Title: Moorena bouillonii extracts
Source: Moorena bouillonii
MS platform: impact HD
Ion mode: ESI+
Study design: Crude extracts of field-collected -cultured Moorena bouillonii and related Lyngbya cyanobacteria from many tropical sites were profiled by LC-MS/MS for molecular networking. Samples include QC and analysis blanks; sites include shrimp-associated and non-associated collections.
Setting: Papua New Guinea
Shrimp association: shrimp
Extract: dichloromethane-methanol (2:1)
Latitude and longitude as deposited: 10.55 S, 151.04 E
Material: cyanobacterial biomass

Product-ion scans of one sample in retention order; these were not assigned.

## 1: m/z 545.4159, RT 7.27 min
545.415:105 543.475:60 192.088:114 191.084:999

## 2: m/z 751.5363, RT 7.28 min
751.536:999 749.518:39 748.699:6 748.532:13 628.621:5 498.309:26 497.306:89 496.292:33 495.290:135 475.324:7 473.308:11 399.307:6 313.262:12 312.249:8 311.245:22 203.032:6 84.998:6

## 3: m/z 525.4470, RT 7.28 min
525.446:999 523.465:155 523.433:100

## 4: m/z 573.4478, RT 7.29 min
573.448:999 571.599:91 571.499:242 571.461:290 570.598:55 570.479:127 320.218:81 319.214:548 295.175:46 205.140:34 173.108:36 159.093:34 147.094:42 145.077:33 133.077:43 121.073:44 119.057:33 95.056:39

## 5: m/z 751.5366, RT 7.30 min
751.536:999 749.522:19 748.551:9 585.446:6 498.310:32 497.304:112 496.294:46 495.289:157 475.321:8 473.308:8 314.265:7 313.259:19 312.250:6 311.246:19 239.221:9 237.207:8 203.035:7 127.012:9

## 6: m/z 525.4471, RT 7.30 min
525.446:999 523.466:110 522.593:6

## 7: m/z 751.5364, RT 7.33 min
751.536:999 749.529:21 749.393:7 748.547:9 498.309:33 497.304:106 496.294:37 495.289:120 475.326:8 473.310:8 314.263:6 313.265:20 311.249:20 243.069:6 239.222:7 237.207:8 203.033:7 145.025:10

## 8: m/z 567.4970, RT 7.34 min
567.493:999 565.476:108 549.491:116 314.267:142 313.263:739 312.251:147 311.247:486 237.205:90 217.142:117 205.140:128 171.095:88 151.089:217 145.077:137 135.091:91 123.091:213 121.074:130 109.073:99 95.055:118

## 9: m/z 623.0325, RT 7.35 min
623.032:999 558.016:293 541.005:101 540.004:900 477.985:322 475.990:189 457.979:56 455.983:170 415.967:112 413.970:133 395.961:40 393.964:211 373.957:40 353.945:47 351.951:71 331.944:103 289.931:50 269.922:45

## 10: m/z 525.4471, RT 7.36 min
525.446:999 523.466:104 522.598:6

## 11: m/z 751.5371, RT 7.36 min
751.536:999 749.535:23 748.559:15 585.443:7 550.490:7 498.310:25 497.305:112 496.296:41 495.290:135 475.321:10 399.301:8 314.265:7 313.263:12 312.252:8 311.248:15 239.219:6 237.205:7 127.014:9

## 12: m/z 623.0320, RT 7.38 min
623.031:999 558.015:315 541.007:103 540.004:920 477.986:348 475.989:207 457.979:57 455.983:183 415.967:138 413.970:125 397.286:52 393.964:219 353.947:47 351.950:99 331.944:104 290.917:43 289.931:59 269.924:45

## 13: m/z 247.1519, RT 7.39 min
165.092:67 148.063:272 125.063:66 124.061:999 107.032:104

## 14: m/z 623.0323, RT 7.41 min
623.032:999 558.015:265 541.006:86 540.004:878 478.986:40 477.986:335 475.989:191 457.978:53 455.981:167 415.965:96 413.970:94 397.286:39 393.964:194 373.957:46 351.950:93 331.944:112 289.931:52 269.922:41

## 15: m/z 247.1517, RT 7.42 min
165.095:100 148.063:269 125.063:113 124.061:999 107.030:67 83.029:50

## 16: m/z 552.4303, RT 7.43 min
550.627:999 550.457:479 549.449:849 460.362:536 197.115:414 187.129:388 185.113:400 183.095:401 175.128:386 173.111:397 171.095:497 159.094:520 157.077:514 147.093:517 145.078:510 133.075:447 121.075:430 119.058:377

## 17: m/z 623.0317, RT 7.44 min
623.032:999 558.015:298 541.005:85 540.004:855 477.985:363 475.989:211 457.978:59 455.982:202 415.966:134 413.970:117 395.960:43 393.964:184 373.958:40 351.951:81 331.944:124 289.931:66 287.936:43 269.924:41

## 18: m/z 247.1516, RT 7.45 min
165.090:161 149.066:48 148.063:312 125.062:72 124.060:999 107.030:56

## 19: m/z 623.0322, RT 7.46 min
623.031:999 558.015:298 541.007:108 540.004:912 478.986:43 477.985:353 475.990:197 457.978:49 455.982:154 415.967:118 413.969:132 395.960:46 393.963:189 351.951:73 331.944:115 290.916:51 289.929:69 287.934:49

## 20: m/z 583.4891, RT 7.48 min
583.489:999 581.474:135 580.495:26 558.014:17 355.268:9 353.251:8 309.195:9 307.178:9 199.130:8 197.113:10 159.095:8 157.079:8 153.104:7 151.087:8 145.076:10 109.074:9 107.057:9 95.055:7

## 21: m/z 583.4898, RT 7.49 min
583.491:999 581.475:134 581.276:12 580.498:15 558.012:13 474.308:7 354.261:8 353.258:6 307.175:7 305.162:7 205.142:5 133.075:5 123.091:11 119.058:8 105.040:7

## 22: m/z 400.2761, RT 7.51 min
400.276:999 398.328:39 398.266:44 397.418:65 197.116:29

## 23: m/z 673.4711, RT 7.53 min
673.469:999 671.651:49 671.536:360 670.656:84 670.564:260 476.269:42 475.267:165 441.317:45 417.222:64 396.311:83 395.308:203 338.265:216 337.261:919 290.232:38 279.216:48 197.101:46

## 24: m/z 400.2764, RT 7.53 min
400.277:999 398.332:58 398.274:47 397.416:67 114.099:35

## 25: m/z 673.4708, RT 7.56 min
673.473:871 671.562:195 671.520:194 670.640:54 670.564:228 670.519:111 475.267:173 396.311:49 395.306:148 338.268:183 337.261:999 290.234:57

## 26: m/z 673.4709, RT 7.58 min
673.472:479 671.572:199 671.522:177 670.649:54 670.567:273 670.517:138 476.271:46 475.264:150 417.221:57 396.315:45 395.303:76 338.265:258 337.262:999 290.233:57 279.217:49 197.095:72

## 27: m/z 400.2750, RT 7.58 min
400.350:47 400.276:999 399.362:33 399.303:554 399.184:42

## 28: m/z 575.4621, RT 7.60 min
575.463:999 573.605:28 573.480:259 572.609:68 572.507:114 347.245:39 321.226:35 320.218:167 319.214:699 317.201:32 310.015:70 308.019:32 195.080:29

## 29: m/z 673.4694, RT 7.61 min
673.478:361 671.557:346 670.642:58 670.570:480 669.563:48 476.270:41 475.263:117 435.262:44 417.218:100 395.303:83 395.200:41 394.256:45 338.264:155 337.262:999 291.234:40 290.232:165 279.221:63

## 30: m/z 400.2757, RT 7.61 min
400.275:999 398.333:30 364.302:27

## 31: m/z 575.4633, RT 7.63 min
575.463:999 573.611:33 573.489:149 572.618:30 572.565:34 572.506:120 506.236:28 347.252:30 320.219:73 319.214:449 310.015:58 308.016:51 137.032:22 123.017:23 111.087:18

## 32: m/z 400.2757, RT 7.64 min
400.274:999 398.290:33 123.014:33

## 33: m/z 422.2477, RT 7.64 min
422.249:200 420.318:65 419.313:58 419.272:44 378.294:51 365.189:55 253.066:42 237.096:92 193.068:43 188.130:48 184.112:77 160.112:51 115.105:63 114.100:999 100.082:93

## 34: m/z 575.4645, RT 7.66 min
575.463:999 573.591:39 573.480:154 572.508:145 535.278:24 320.216:141 319.214:573 310.013:57 308.016:49 291.186:25

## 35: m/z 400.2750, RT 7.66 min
400.276:999 398.260:35

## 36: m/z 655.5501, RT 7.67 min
655.550:878 653.533:999 652.544:45 587.465:95

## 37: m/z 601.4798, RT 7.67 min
601.480:999 599.470:553 598.600:32 598.510:385 531.434:31 350.259:33 347.246:158 345.227:42 325.151:33 320.218:59 319.215:270 281.222:32 201.141:31 197.063:31 193.101:43 133.076:36 123.014:30 83.054:52

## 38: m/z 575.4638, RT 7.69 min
575.463:999 573.590:28 573.485:214 572.597:57 572.501:116 320.218:74 319.213:531 310.013:62 309.019:31 308.019:45 123.014:27

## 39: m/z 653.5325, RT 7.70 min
653.533:999 651.517:73 650.620:11 650.535:37 650.426:14 614.529:11 589.473:16 588.467:40 587.464:58 579.505:10 519.195:10 443.334:9 425.319:11 397.284:11 353.255:20 267.107:10 177.067:11 103.045:13

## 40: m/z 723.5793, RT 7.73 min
723.577:999 721.645:11 721.542:40 721.497:29 721.344:12 721.300:8 720.733:8 720.652:13 720.552:17 685.439:33 639.673:10 600.515:10 469.323:10 468.324:15 331.249:9 282.239:11 105.040:15 104.033:12

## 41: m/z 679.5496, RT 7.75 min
679.549:999 677.605:11 677.533:104 676.533:23 635.283:10 613.475:16 594.324:6 594.273:8 593.276:28 549.279:11 441.309:8 425.303:5 424.296:16 423.225:6 403.239:16 255.214:6 169.025:6 109.071:5

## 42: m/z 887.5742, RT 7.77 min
887.572:310 870.567:47 869.564:85 611.277:43 610.273:234 609.270:644 608.262:157 593.264:96 592.263:389 591.260:999 559.234:89 549.245:97 539.242:49 531.238:99

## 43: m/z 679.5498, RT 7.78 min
679.551:999 677.523:47 676.607:5 676.521:15 635.274:7 614.480:8 613.474:7 594.280:9 593.274:28 550.280:5 549.277:8 503.246:6 425.312:8 424.298:16 403.240:10 282.235:9 281.245:6

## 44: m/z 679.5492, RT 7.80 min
679.549:999 677.529:36 677.440:10 677.366:5 676.600:10 676.512:15 636.281:5 614.482:6 613.481:15 594.289:10 593.278:15 495.257:6 425.307:9 424.296:12 282.240:8

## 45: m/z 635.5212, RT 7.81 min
635.523:999 633.507:184 633.148:11 632.612:12 632.527:29 352.164:21 225.056:10

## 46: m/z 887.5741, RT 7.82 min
887.572:396 870.568:58 869.562:120 611.276:68 610.272:362 609.271:821 608.262:259 593.265:91 592.262:387 591.260:999 559.231:109 550.252:45 549.246:128 539.242:146 531.236:156

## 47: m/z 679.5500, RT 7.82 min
679.549:999 677.536:32 677.492:22 676.672:5 676.576:8 676.511:14 613.479:14 594.290:10 593.277:28 549.282:10 424.307:7 403.237:9 109.073:5

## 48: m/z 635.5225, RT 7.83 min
635.522:999 633.508:113 633.297:6 633.150:8 632.563:10 632.502:9 479.274:7 380.270:7 357.195:10 352.167:8 283.250:6 255.217:9 225.056:27

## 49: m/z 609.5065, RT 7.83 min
609.506:999 607.495:45 606.575:13 606.520:16 418.990:11 399.299:18 356.060:25 355.268:11 355.060:74 353.256:12 335.202:10 335.172:17 327.221:10 301.049:10 299.049:20 284.998:25 239.077:21 221.068:14

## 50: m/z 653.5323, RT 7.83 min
653.533:999 651.547:143 651.523:132 651.439:21 651.285:16 650.540:83 650.403:22 614.514:12 397.289:63 374.256:53 373.191:12 363.239:20 283.249:16 116.042:21 109.072:13

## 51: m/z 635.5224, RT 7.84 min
635.523:999 633.507:49 633.451:10 632.521:10 357.193:7 352.163:12 225.057:10

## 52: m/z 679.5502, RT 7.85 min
679.550:999 677.675:9 677.521:30 676.507:18 663.447:5 635.280:7 613.476:15 607.393:11 594.273:10 593.274:25 549.280:9 503.239:9 496.264:5 495.261:14 424.293:10 405.253:5 282.240:6

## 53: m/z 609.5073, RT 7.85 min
609.505:999 607.493:37 606.556:18 606.496:8 418.990:9 399.303:17 356.060:18 355.061:38 353.258:9 335.181:8 300.047:12 299.048:18 284.996:21 281.233:7 281.035:7 266.984:8 239.079:15 237.093:9

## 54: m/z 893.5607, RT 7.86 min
893.564:252 616.260:80 615.258:210 541.243:84 540.243:343 539.241:999

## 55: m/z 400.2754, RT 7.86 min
400.275:999 399.302:759

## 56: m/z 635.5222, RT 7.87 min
635.522:999 633.506:39 632.583:5 632.531:7 357.192:7 352.164:8 225.055:8

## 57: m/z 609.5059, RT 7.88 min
609.506:999 607.524:46 607.484:62 607.253:10 606.603:11 606.560:18 606.511:20 407.307:10 399.303:17 356.061:20 355.273:12 355.059:25 344.967:10 299.047:11 284.997:13 239.078:15 167.031:10 149.022:16

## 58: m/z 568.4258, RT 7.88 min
566.482:373 565.479:999 536.433:52 444.369:119 355.272:47 209.113:49 201.145:59 187.128:44 177.141:46 165.106:46 157.077:60 145.077:69 133.077:58 121.074:83 119.060:66 109.072:50 107.058:63 105.042:46

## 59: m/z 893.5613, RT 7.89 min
893.562:255 616.257:65 615.256:200 541.245:56 540.242:392 539.240:999

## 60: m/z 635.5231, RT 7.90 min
635.522:999 633.508:24 632.528:6 380.271:6 357.196:8 352.164:11 225.057:9

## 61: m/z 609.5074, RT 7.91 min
609.506:999 607.522:65 607.371:13 607.288:8 606.547:42 606.447:14 407.314:13 369.288:10 363.967:10 355.271:15 353.253:28 331.179:9 283.254:10 281.236:9 251.183:9 165.109:12 123.015:8

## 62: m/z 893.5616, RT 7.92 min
893.562:270 616.260:101 615.258:265 541.245:77 540.244:325 539.240:999

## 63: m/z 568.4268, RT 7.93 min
566.482:518 565.479:999 444.372:82 209.114:54 197.114:62 185.113:49 177.143:75 173.110:56 171.095:52 161.111:52 159.095:61 157.079:62 147.093:58 145.077:102 133.077:57 121.073:51 119.059:116 105.041:65

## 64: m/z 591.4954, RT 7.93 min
591.495:999 589.612:9 589.481:129 589.397:16 588.506:15 530.453:6 374.259:6 270.120:6 269.113:15 255.214:7 221.133:6 210.131:8 123.092:6

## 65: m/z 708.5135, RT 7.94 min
706.535:222 705.533:394 665.464:105 664.457:454 663.455:846 609.395:104 608.393:520 607.391:901 553.335:87 552.331:302 551.326:991 497.263:59 496.265:340 495.263:999 453.354:76 440.200:67 439.199:165 269.234:86

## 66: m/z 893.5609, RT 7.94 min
893.561:271 616.263:78 615.256:220 541.245:77 540.244:391 539.240:999

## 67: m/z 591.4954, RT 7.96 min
591.495:999 589.482:79 588.601:10 588.501:16 374.261:5

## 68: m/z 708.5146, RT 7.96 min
706.536:171 705.537:272 665.461:73 664.459:342 663.456:602 639.493:52 609.400:76 608.393:321 607.391:817 553.327:53 552.330:345 551.327:999 497.269:56 496.265:236 495.263:820 439.195:106 269.235:46

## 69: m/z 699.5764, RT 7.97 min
699.576:999 697.561:190 696.573:29 442.319:16 441.317:62 377.226:8 366.298:9 365.295:20 355.062:9 337.258:18 312.288:9 311.280:19 283.251:12 123.018:11

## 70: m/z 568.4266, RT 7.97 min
566.482:445 565.479:999 536.433:57 444.368:137 267.198:48 197.113:50 185.112:62 173.112:46 171.096:60 169.082:50 159.095:58 157.077:83 147.093:79 145.079:77 121.076:65 119.058:116 107.058:50 105.042:53

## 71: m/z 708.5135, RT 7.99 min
706.553:94 705.545:100 665.461:83 664.458:317 663.454:670 609.396:78 608.394:424 607.390:880 553.336:75 552.329:387 551.328:999 497.271:66 496.266:247 495.262:909 440.202:78 439.198:138

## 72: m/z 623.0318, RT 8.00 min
623.031:999 621.507:84 558.016:252 541.004:112 540.004:891 477.985:323 475.991:185 457.979:48 455.984:208 415.964:112 413.971:148 393.964:161 373.956:56 351.949:48 331.944:110 311.938:59 290.914:57 289.932:77

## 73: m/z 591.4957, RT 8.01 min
591.495:999 589.477:34 588.505:10

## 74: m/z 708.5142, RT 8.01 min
706.574:51 705.561:113 665.460:61 664.456:315 663.456:661 609.396:84 608.392:375 607.390:877 553.335:83 552.331:421 551.329:995 497.272:42 496.267:347 495.264:999 440.202:43 439.197:194 269.235:48
